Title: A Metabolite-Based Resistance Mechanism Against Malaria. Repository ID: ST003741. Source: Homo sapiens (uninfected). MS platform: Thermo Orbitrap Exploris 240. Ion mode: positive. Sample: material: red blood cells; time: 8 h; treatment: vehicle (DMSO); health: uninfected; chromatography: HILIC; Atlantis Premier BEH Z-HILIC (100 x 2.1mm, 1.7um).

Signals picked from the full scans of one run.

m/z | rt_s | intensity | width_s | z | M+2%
98.071 | 318 | 4.4e4 | 13 | - | -
202.144 | 319 | 3.4e5 | 17 | 1 | -
194.117 | 319 | 1.4e5 | 10 | - | -
193.126 | 319 | 5.8e4 | 20 | - | -
218.138 | 320 | 5.2e4 | 26 | - | -
145.098 | 321 | 6.9e4 | 6 | - | -
182.057 | 321 | 3.2e5 | 4 | - | -
260.106 | 321 | 1.2e5 | 20 | - | -
397.153 | 321 | 9.0e4 | 13 | - | -
262.085 | 322 | 1.1e5 | 17 | - | -
122.071 | 322 | 8.3e4 | 7 | - | -
336.170 | 322 | 7.1e4 | 15 | - | -
314.114 | 322 | 5.2e4 | 17 | - | -
144.106 | 323 | 3.7e5 | 4 | - | -
330.088 | 325 | 1.2e5 | 14 | - | -
347.217 | 325 | 1.1e5 | 20 | - | -
368.219 | 325 | 5.6e4 | 42 | - | -
183.061 | 325 | 5.0e4 | 6 | - | -
132.098 | 326 | 2.8e5 | 10 | - | -
144.089 | 326 | 6.0e4 | 5 | - | -
386.157 | 326 | 5.3e4 | 10 | - | -
79.021 | 327 | 4.4e5 | 20 | - | -
133.099 | 329 | 1.6e5 | 11 | - | -
80.049 | 329 | 6.7e4 | 6 | - | -
122.081 | 330 | 4.4e4 | 6 | - | -
260.124 | 331 | 2.4e5 | 14 | 1 | -
69.070 | 331 | 2.0e5 | 11 | - | -
116.082 | 331 | 8.4e4 | 12 | - | -
203.175 | 331 | 4.9e4 | 11 | - | -
447.202 | 332 | 5.4e4 | 11 | - | -
132.106 | 333 | 3.4e5 | 7 | - | -
244.092 | 333 | 1.1e5 | 12 | - | -
196.133 | 333 | 8.3e4 | 21 | - | -
79.990 | 333 | 5.4e4 | 6 | - | -
87.100 | 334 | 4.6e5 | 16 | - | -
144.095 | 334 | 2.5e5 | 13 | - | -
69.070 | 334 | 2.5e5 | 7 | - | -
319.116 | 334 | 1.3e5 | 13 | - | -
234.027 | 334 | 1.3e5 | 18 | - | -
217.154 | 334 | 1.1e5 | 15 | - | -
219.170 | 334 | 9.6e4 | 20 | - | -
321.111 | 334 | 6.6e4 | 15 | - | -
259.047 | 334 | 5.3e4 | 12 | - | -
357.071 | 334 | 5.2e4 | 24 | - | -
282.048 | 334 | 4.8e4 | 13 | - | -
366.119 | 334 | 4.3e4 | 7 | - | -
203.158 | 334 | 2.0e5 | 23 | - | -
754.287 | 334 | 9.2e4 | 4 | - | -
794.546 | 334 | 7.7e4 | 19 | - | -
139.122 | 334 | 7.3e4 | 9 | - | -
133.099 | 335 | 2.0e5 | 10 | - | -
175.086 | 335 | 1.2e5 | 9 | - | -
235.024 | 335 | 6.3e4 | 13 | - | -
146.108 | 336 | 4.6e5 | 14 | 1 | -
138.116 | 336 | 2.5e5 | 16 | - | -
259.176 | 336 | 8.8e4 | 10 | - | -
341.098 | 336 | 5.6e4 | 19 | - | -
222.089 | 336 | 4.8e4 | 16 | - | -
87.093 | 336 | 4.8e4 | 10 | - | -
192.039 | 336 | 4.7e4 | 33 | - | -
70.065 | 336 | 4.5e4 | 31 | - | -
309.178 | 337 | 1.9e5 | 10 | - | -
325.152 | 337 | 1.4e5 | 11 | - | -
275.053 | 337 | 9.9e4 | 23 | - | -
244.079 | 337 | 8.8e4 | 14 | - | -
138.122 | 337 | 6.1e4 | 11 | - | -
272.980 | 337 | 6.0e4 | 16 | - | -
236.022 | 337 | 5.8e4 | 11 | - | -
451.208 | 337 | 5.8e4 | 11 | - | -
257.006 | 337 | 5.6e4 | 19 | - | -
266.108 | 337 | 5.4e4 | 12 | - | -
281.029 | 337 | 5.0e4 | 15 | - | -
319.035 | 337 | 4.7e4 | 9 | - | -
142.097 | 337 | 4.5e4 | 9 | - | -
130.086 | 338 | 4.7e5 | 17 | 1 | 9
84.080 | 338 | 1.1e5 | 17 | - | -
301.115 | 338 | 4.4e4 | 10 | - | -
260.053 | 339 | 1.2e5 | 12 | - | -
144.111 | 340 | 1.6e5 | 12 | - | -
122.071 | 340 | 1.5e5 | 19 | - | -
317.089 | 340 | 1.1e5 | 14 | - | -
314.057 | 340 | 9.9e4 | 12 | - | -
309.118 | 340 | 6.1e4 | 9 | - | -
288.193 | 340 | 4.6e4 | 11 | - | -
267.127 | 340 | 4.4e4 | 10 | - | -
408.206 | 341 | 4.6e5 | 9 | 1 | -
274.122 | 341 | 1.4e5 | 27 | - | -
203.150 | 341 | 5.7e4 | 5 | - | -
278.097 | 341 | 5.6e4 | 22 | - | -
118.086 | 342 | 5.7e5 | 4 | - | -
166.084 | 342 | 4.6e5 | 18 | - | -
195.122 | 342 | 3.7e5 | 31 | - | -
759.270 | 342 | 2.1e5 | 20 | 1 | -
184.056 | 342 | 1.7e5 | 13 | - | -
84.080 | 342 | 1.1e5 | 12 | - | -
275.196 | 342 | 8.7e4 | 13 | - | -
319.222 | 343 | 2.1e5 | 11 | 1 | -
265.165 | 343 | 4.4e4 | 6 | - | -
329.207 | 344 | 3.9e5 | 10 | 1 | -
194.117 | 345 | 2.6e5 | 8 | - | -
144.079 | 345 | 9.2e4 | 8 | - | -
144.117 | 345 | 5.8e4 | 17 | - | -
144.087 | 345 | 5.1e4 | 7 | - | -
372.249 | 345 | 5.0e4 | 11 | - | -
190.143 | 346 | 1.7e5 | 12 | - | -
758.220 | 346 | 4.7e4 | 49 | - | -
326.378 | 346 | 4.7e4 | 40 | - | -
177.125 | 346 | 7.7e4 | 12 | - | -
111.091 | 347 | 3.4e5 | 9 | - | -
194.117 | 347 | 3.0e5 | 6 | - | -
277.104 | 347 | 1.8e5 | 28 | - | -
117.054 | 347 | 4.8e4 | 8 | - | -
119.083 | 348 | 2.1e5 | 4 | - | -
178.086 | 348 | 9.2e4 | 17 | - | -
256.299 | 348 | 4.6e4 | 38 | - | -
382.190 | 348 | 4.3e4 | 8 | - | -
261.180 | 350 | 5.6e5 | 11 | 1 | -
293.207 | 350 | 8.9e4 | 7 | - | -
145.099 | 351 | 4.8e4 | 5 | - | -
159.091 | 353 | 6.3e4 | 12 | - | -
152.118 | 353 | 6.1e4 | 33 | - | -
195.091 | 353 | 4.8e4 | 14 | - | -
226.143 | 354 | 1.4e5 | 11 | 1 | -
190.089 | 354 | 6.8e4 | 8 | - | -
164.128 | 355 | 8.0e4 | 11 | - | -
118.051 | 355 | 5.8e4 | 18 | - | -
118.073 | 355 | 5.4e4 | 22 | - | -
72.081 | 358 | 9.8e4 | 5 | - | -
496.420 | 359 | 5.6e4 | 61 | - | -
423.169 | 359 | 5.4e4 | 10 | - | -
224.112 | 359 | 4.6e4 | 12 | - | -
120.090 | 361 | 5.5e5 | 10 | 1 | -
184.985 | 361 | 4.5e5 | 31 | - | -
118.081 | 361 | 3.8e5 | 5 | - | -
140.068 | 361 | 3.2e5 | 19 | - | -
118.103 | 361 | 1.7e5 | 10 | - | -
118.120 | 361 | 1.1e5 | 4 | - | -
118.105 | 361 | 9.9e4 | 10 | - | -
230.151 | 361 | 7.3e4 | 13 | - | -
229.147 | 361 | 6.3e4 | 10 | - | -
118.015 | 361 | 5.4e4 | 10 | - | -
158.040 | 362 | 1.0e5 | 15 | - | -
236.162 | 362 | 5.8e4 | 11 | - | -
229.161 | 362 | 5.6e4 | 17 | - | -
143.959 | 362 | 4.3e4 | 91 | - | -
257.147 | 363 | 3.7e5 | 10 | 1 | -
346.233 | 363 | 2.8e5 | 12 | 1 | -
273.121 | 363 | 2.7e5 | 9 | - | -
118.068 | 363 | 1.8e5 | 19 | - | -
118.076 | 363 | 1.7e5 | 6 | - | -
733.254 | 363 | 7.5e4 | 21 | - | -
296.083 | 363 | 7.1e4 | 11 | - | -
301.212 | 363 | 6.8e4 | 6 | - | -
119.083 | 364 | 5.3e5 | 19 | 1 | -
118.080 | 364 | 1.7e5 | 7 | - | -
306.210 | 364 | 5.3e4 | 13 | - | -
352.244 | 364 | 4.6e4 | 6 | - | -
358.233 | 365 | 2.7e5 | 8 | 1 | -
79.021 | 365 | 2.5e5 | 18 | - | -
229.147 | 365 | 5.3e4 | 18 | - | -
111.091 | 366 | 5.6e5 | 6 | - | -
321.130 | 366 | 4.4e4 | 31 | - | -
305.206 | 367 | 2.9e5 | 7 | - | -
184.090 | 367 | 1.8e5 | 13 | - | -
163.127 | 367 | 8.3e4 | 14 | - | -
118.090 | 368 | 4.0e5 | 7 | - | -
194.117 | 368 | 3.7e5 | 18 | - | -
188.121 | 368 | 2.5e5 | 7 | - | -
190.107 | 368 | 8.5e4 | 9 | - | -
241.145 | 368 | 8.5e4 | 10 | - | -
125.986 | 368 | 4.6e4 | 97 | - | -
177.134 | 369 | 5.4e5 | 7 | 1 | -
130.159 | 370 | 3.9e5 | 31 | - | -
72.081 | 370 | 1.2e5 | 11 | - | -
193.020 | 371 | 3.8e5 | 9 | - | -
226.084 | 371 | 7.0e4 | 7 | - | -
193.126 | 371 | 5.2e4 | 14 | - | -
146.165 | 371 | 1.9e5 | 14 | - | -
88.075 | 371 | 1.8e5 | 33 | - | -
113.107 | 371 | 1.7e5 | 29 | - | -
160.097 | 371 | 6.9e4 | 7 | - | -
176.122 | 371 | 6.7e4 | 13 | - | -
218.138 | 372 | 6.8e4 | 9 | - | -
224.128 | 372 | 5.8e4 | 13 | - | -
170.117 | 373 | 4.6e5 | 9 | 1 | -
104.053 | 373 | 1.6e5 | 10 | - | -
60.055 | 373 | 1.5e5 | 10 | - | -
162.076 | 373 | 1.0e5 | 10 | - | -
218.094 | 373 | 9.1e4 | 10 | - | -
158.068 | 373 | 7.4e4 | 13 | - | -
389.312 | 373 | 5.5e4 | 7 | - | -
186.149 | 373 | 5.4e4 | 21 | - | -
190.143 | 374 | 4.2e5 | 9 | 1 | -
133.032 | 374 | 3.4e5 | 10 | - | -
208.100 | 374 | 1.8e5 | 9 | - | -
254.175 | 374 | 7.5e4 | 6 | - | -
355.029 | 374 | 6.9e4 | 8 | - | -
109.063 | 374 | 5.9e4 | 14 | - | -
155.075 | 374 | 5.1e4 | 7 | - | -
192.123 | 375 | 4.5e5 | 55 | - | -
